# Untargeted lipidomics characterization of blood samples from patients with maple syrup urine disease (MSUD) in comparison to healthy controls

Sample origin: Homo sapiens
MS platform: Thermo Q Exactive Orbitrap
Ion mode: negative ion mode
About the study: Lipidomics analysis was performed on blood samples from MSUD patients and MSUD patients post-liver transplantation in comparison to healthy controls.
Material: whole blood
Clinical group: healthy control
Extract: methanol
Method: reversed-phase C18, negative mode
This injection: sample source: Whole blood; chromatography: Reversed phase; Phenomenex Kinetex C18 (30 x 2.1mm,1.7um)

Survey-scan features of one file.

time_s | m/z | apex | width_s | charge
115 | 734.390 | 9.0e4 | 4 | 1
115 | 983.504 | 7.5e4 | 2 | 1
115 | 704.415 | 5.3e4 | 3 | -
115 | 610.792 | 4.6e4 | 23 | -
115 | 523.756 | 4.3e4 | 4 | 2
115 | 718.431 | 4.2e4 | 4 | 1
115 | 462.260 | 3.4e4 | 3 | -
115 | 425.328 | 3.4e4 | 5 | -
115 | 418.326 | 2.7e4 | 62 | -
115 | 267.197 | 1.9e4 | 2 | -
115 | 711.827 | 1.8e4 | 4 | 2
115 | 172.105 | 1.8e4 | 49 | -
115 | 497.168 | 1.5e4 | 11 | -
115 | 271.119 | 1.5e4 | 6 | -
116 | 713.354 | 1.4e5 | 2 | 1
116 | 437.327 | 1.1e5 | 12 | -
116 | 737.419 | 7.1e4 | 3 | 1
116 | 580.279 | 6.0e4 | 11 | 2
116 | 650.368 | 4.7e4 | 3 | 1
116 | 495.274 | 4.7e4 | 2 | -
116 | 708.446 | 4.6e4 | 2 | -
116 | 565.315 | 4.0e4 | 2 | -
116 | 538.315 | 2.9e4 | 4 | -
116 | 666.363 | 2.9e4 | 3 | -
116 | 634.336 | 2.9e4 | 4 | -
116 | 339.254 | 2.4e4 | 5 | -
116 | 475.343 | 2.1e4 | 6 | -
116 | 646.373 | 2.0e4 | 6 | -
116 | 283.258 | 1.9e4 | 2 | -
116 | 166.086 | 1.8e4 | 6 | -
116 | 570.342 | 1.8e5 | 4 | 1
116 | 720.446 | 1.4e5 | 4 | 1
116 | 701.353 | 9.4e4 | 2 | 1
116 | 392.258 | 6.5e4 | 5 | -
116 | 953.493 | 5.6e4 | 2 | -
116 | 738.379 | 4.8e4 | 2 | -
116 | 905.560 | 4.2e4 | 12 | -
116 | 275.202 | 3.7e4 | 7 | -
116 | 477.359 | 3.3e4 | 13 | -
116 | 712.834 | 2.9e4 | 9 | -
